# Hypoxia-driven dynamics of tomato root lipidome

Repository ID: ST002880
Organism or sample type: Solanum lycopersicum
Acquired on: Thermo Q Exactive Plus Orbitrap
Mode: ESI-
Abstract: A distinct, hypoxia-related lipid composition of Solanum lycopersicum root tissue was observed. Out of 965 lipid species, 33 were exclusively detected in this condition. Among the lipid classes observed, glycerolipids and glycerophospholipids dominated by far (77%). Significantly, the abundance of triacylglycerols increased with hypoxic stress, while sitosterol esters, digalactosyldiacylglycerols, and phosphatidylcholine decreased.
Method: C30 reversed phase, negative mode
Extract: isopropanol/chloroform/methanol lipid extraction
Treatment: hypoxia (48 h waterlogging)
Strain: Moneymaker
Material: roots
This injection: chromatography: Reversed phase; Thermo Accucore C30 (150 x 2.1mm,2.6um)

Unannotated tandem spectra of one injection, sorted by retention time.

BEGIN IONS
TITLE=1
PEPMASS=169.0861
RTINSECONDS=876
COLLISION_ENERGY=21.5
66.9087 7
114.0528 8
125.0598 9
125.0960 100
169.0861 37
END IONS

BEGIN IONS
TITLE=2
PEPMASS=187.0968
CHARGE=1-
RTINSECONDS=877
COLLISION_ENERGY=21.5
56.0748 3
125.0959 39
142.8967 5
143.8971 6
158.8916 10
159.8922 9
187.0969 100
END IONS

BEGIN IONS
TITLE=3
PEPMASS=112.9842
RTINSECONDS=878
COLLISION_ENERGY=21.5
59.0488 1
68.9942 100
70.8883 1
112.9842 10
END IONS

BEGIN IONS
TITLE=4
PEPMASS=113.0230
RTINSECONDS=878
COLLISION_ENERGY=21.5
59.0486 1
68.9942 100
END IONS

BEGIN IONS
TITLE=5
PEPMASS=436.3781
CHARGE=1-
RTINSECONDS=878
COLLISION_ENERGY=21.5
68.9620 23
68.9662 47
328.9411 2
392.3913 5
436.3782 100
END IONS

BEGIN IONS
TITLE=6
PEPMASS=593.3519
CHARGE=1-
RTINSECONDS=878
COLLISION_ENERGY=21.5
100.9323 13
115.9192 32
158.9747 100
227.7504 7
291.7592 7
298.7475 8
471.9704 8
520.5446 9
END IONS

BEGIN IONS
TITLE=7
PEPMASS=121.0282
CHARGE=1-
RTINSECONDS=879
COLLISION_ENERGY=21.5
70.4846 27
117.8412 3
121.0282 100
END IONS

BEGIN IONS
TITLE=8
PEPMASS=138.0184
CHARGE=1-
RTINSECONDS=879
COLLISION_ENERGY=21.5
71.0121 32
108.0199 8
122.9839 5
123.9890 6
138.0185 100
END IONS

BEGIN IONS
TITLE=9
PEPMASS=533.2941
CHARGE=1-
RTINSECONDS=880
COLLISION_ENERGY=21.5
50.7864 3
55.4487 3
59.2561 6
70.2141 4
71.1574 7
71.1615 10
84.2839 3
103.3690 3
282.0130 4
515.4462 4
533.2944 100
END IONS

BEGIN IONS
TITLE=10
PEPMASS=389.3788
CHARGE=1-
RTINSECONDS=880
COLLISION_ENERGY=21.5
389.3790 100
END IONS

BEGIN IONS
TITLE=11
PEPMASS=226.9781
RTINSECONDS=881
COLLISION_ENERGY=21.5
71.0460 11
71.0501 12
73.8979 4
112.9842 100
END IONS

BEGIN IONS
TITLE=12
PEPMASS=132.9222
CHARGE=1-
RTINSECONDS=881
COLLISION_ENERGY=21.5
96.1084 2
100.9321 6
115.9193 100
116.9194 6
132.9221 18
END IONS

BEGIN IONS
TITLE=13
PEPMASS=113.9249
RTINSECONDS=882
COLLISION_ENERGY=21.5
57.0332 3
68.9942 100
69.9976 79
113.9248 28
END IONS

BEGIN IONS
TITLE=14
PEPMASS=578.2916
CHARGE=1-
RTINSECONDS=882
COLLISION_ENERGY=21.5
100.9320 37
101.8786 15
115.9195 78
144.9222 100
154.1898 14
343.0316 16
490.3161 22
533.2949 66
END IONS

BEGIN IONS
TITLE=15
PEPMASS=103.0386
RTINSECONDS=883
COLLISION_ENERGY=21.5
57.0331 100
59.0487 20
100.9244 19
103.0385 39
END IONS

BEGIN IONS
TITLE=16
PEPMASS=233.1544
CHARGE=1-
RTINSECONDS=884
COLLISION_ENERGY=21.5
50.9405 1
70.0371 12
70.0413 4
83.0486 1
100.8635 1
141.9893 1
188.9423 1
193.2045 2
233.1543 100
END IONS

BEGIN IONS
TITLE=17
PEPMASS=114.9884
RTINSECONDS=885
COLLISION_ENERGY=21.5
68.9942 100
97.9300 15
99.9243 79
114.9889 15
END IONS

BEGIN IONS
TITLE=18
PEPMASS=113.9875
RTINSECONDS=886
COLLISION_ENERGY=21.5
68.9942 100
69.9976 87
82.0470 3
95.9866 3
97.9298 4
113.9877 19
END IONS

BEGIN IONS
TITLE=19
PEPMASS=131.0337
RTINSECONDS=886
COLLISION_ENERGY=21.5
85.0644 41
87.0437 100
99.9246 32
113.9251 44
127.0712 21
131.0335 58
END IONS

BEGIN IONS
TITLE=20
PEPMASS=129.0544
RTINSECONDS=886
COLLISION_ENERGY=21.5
85.0280 100
89.9415 35
129.0540 44
END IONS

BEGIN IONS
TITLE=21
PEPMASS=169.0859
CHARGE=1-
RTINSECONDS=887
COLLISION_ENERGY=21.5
62.2481 7
66.5140 6
70.7895 34
71.0487 10
77.7526 7
79.6662 7
80.3039 7
125.0957 100
160.5619 7
169.0860 46
END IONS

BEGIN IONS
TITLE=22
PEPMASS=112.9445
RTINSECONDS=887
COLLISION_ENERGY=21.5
59.0488 1
68.9942 100
END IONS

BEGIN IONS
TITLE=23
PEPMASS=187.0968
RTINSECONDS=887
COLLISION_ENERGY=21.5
116.9274 4
125.0958 45
142.8972 4
143.8979 9
158.8920 8
159.8927 16
187.0968 100
END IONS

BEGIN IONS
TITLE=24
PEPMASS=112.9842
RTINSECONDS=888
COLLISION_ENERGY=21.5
59.0488 1
68.9942 100
70.8874 1
112.9842 10
END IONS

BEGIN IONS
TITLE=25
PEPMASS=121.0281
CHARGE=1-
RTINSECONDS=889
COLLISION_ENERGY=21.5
68.9620 43
68.9662 76
121.0282 100
END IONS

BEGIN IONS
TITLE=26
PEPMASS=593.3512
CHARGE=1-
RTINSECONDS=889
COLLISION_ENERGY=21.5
53.0095 6
70.8899 28
70.8938 7
91.8689 4
100.9320 18
101.0693 5
115.9192 38
115.9760 5
158.9744 100
427.8259 6
470.9039 5
END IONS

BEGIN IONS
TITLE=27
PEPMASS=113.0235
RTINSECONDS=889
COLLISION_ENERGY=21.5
68.9942 100
END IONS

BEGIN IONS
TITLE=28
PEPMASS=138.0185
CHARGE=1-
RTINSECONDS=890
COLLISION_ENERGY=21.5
71.1588 22
71.1620 7
75.1899 5
78.6957 6
108.0201 7
113.3193 5
136.0027 7
138.0184 100
END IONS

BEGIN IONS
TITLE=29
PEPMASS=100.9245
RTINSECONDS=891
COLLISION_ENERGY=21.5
99.9243 35
100.9245 42
100.9321 100
101.0227 3
END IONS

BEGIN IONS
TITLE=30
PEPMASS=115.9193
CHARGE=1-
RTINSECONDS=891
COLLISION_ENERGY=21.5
68.9710 10
99.9243 12
115.9193 100
END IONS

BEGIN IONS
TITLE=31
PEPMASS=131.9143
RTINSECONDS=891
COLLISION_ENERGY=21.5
99.9241 13
100.9316 5
114.9990 4
115.9193 100
END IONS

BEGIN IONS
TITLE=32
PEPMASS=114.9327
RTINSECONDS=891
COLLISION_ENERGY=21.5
68.9942 91
92.0053 5
97.9297 16
99.9243 63
114.9327 100
END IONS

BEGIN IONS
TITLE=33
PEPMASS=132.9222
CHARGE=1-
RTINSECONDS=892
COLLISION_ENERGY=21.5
92.0609 1
100.9254 1
100.9320 5
115.9193 100
115.9605 1
116.9192 4
132.9222 20
END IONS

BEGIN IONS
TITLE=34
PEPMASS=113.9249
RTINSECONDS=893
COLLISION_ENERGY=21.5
59.0486 4
68.9942 100
69.9976 97
97.9298 5
99.0904 3
113.9248 51
END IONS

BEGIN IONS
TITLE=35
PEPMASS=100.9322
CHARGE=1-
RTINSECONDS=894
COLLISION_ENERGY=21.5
58.9667 1
65.8878 1
100.9321 100
END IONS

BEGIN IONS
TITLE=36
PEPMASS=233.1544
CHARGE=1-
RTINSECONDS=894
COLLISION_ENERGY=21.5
61.8939 1
80.8887 1
83.0488 1
188.9417 3
233.1543 100
END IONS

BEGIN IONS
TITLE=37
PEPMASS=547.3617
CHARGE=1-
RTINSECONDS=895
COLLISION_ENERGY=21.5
68.9942 10
112.9842 100
END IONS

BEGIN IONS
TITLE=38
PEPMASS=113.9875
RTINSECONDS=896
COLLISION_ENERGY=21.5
59.0487 3
68.9942 100
69.9976 88
97.9296 4
113.9874 14
END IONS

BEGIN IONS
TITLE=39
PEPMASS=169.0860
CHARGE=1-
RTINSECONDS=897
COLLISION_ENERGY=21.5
125.0958 100
126.0989 8
157.9408 7
169.0858 25
END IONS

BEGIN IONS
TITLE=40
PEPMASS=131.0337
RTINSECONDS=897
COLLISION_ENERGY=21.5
60.8961 17
69.0328 17
76.9811 17
87.0437 59
99.9242 44
113.9246 100
116.0215 19
131.0335 35
END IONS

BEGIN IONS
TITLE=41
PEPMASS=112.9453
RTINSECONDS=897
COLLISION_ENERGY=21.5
68.9942 100
END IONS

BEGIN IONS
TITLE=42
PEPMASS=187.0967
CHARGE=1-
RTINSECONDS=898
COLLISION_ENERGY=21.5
99.9244 8
113.9246 5
115.9198 4
125.0958 37
142.8970 15
143.0706 4
143.8978 13
158.8919 14
159.8925 18
187.0967 100
END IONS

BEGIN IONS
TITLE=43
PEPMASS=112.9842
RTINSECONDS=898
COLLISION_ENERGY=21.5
59.0487 1
68.9942 100
70.8879 1
112.9842 10
END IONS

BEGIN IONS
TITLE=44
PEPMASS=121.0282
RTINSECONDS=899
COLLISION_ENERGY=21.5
70.7417 23
107.4549 3
108.0556 3
121.0282 100
END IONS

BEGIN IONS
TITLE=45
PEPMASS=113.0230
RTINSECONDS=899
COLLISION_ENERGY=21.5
68.9942 100
70.8868 1
END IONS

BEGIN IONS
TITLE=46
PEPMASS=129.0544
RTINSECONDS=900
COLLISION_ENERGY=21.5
53.8288 19
54.6976 21
65.0814 24
65.7054 19
71.1075 19
71.1589 100
73.3693 24
85.0281 30
93.2445 19
117.3597 20
END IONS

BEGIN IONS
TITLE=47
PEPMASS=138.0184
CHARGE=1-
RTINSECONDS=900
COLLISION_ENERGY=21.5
52.1326 6
54.4067 6
56.2951 6
56.4752 7
71.0103 23
77.3147 6
138.0184 100
END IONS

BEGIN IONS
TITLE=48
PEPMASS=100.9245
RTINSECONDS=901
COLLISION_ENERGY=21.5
87.0393 5
100.9244 100
END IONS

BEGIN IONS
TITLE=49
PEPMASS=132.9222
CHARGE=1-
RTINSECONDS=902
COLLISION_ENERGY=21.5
78.9799 2
100.9322 6
115.9193 100
116.9196 4
132.9223 20
END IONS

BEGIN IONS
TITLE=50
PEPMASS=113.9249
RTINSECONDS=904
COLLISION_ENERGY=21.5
68.9942 100
69.9976 89
71.1013 14
113.9248 34
END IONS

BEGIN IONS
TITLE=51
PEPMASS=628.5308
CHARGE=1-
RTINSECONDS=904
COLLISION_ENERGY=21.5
52.0120 3
62.0171 3
75.9419 3
76.9928 3
162.1831 3
180.9574 3
194.1895 3
199.8430 3
283.8901 3
295.7462 3
364.4346 3
411.3323 3
520.1946 3
533.3241 3
561.5151 3
584.5426 9
628.5309 100
END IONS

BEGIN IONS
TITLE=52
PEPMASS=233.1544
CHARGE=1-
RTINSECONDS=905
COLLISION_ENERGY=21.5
52.6604 1
67.6960 1
70.4244 9
85.8290 1
114.7307 1
192.1447 1
233.1543 100
END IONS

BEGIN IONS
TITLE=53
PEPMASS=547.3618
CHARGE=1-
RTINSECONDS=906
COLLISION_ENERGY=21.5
68.9942 10
112.9842 100
227.7956 3
304.3322 4
488.0865 4
END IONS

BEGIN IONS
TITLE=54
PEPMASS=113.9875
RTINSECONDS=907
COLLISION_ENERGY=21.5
55.8944 2
59.0378 2
68.9758 73
68.9942 100
69.9975 87
81.0911 2
104.9529 3
113.9876 18
END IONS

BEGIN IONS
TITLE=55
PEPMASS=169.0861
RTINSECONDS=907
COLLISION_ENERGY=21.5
71.0485 10
125.0961 100
169.0857 41
END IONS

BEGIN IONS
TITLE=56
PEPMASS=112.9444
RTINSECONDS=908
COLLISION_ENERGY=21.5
59.0488 1
68.9942 100
END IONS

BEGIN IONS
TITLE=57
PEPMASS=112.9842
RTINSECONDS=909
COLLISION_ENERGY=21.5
59.0488 1
68.9942 100
112.9843 10
END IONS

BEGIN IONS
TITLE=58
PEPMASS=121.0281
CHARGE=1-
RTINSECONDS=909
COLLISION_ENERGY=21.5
59.5924 3
68.9359 100
75.2456 3
97.2665 7
119.3876 3
121.0282 89
END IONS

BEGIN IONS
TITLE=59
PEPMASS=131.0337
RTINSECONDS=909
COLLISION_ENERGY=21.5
61.0071 22
63.9239 26
77.9595 26
85.0644 32
87.0437 100
99.9244 43
113.9251 53
131.0338 49
END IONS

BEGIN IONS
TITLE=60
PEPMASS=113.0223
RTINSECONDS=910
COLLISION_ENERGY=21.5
59.0488 1
68.9942 100
70.8867 1
END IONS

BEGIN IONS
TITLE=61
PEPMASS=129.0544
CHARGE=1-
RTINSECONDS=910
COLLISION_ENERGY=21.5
58.2715 18
61.2000 18
70.5771 21
71.1590 100
85.0279 33
96.4538 19
121.2116 22
END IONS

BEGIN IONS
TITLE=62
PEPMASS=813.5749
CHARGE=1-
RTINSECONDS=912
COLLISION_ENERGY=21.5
269.2485 100
279.2328 89
448.2934 17
726.5214 16
END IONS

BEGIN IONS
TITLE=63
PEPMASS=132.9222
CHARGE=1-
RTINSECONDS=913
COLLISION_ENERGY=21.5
54.0275 2
63.9795 2
85.9331 2
100.9322 3
115.9193 100
116.9193 3
132.9220 20
END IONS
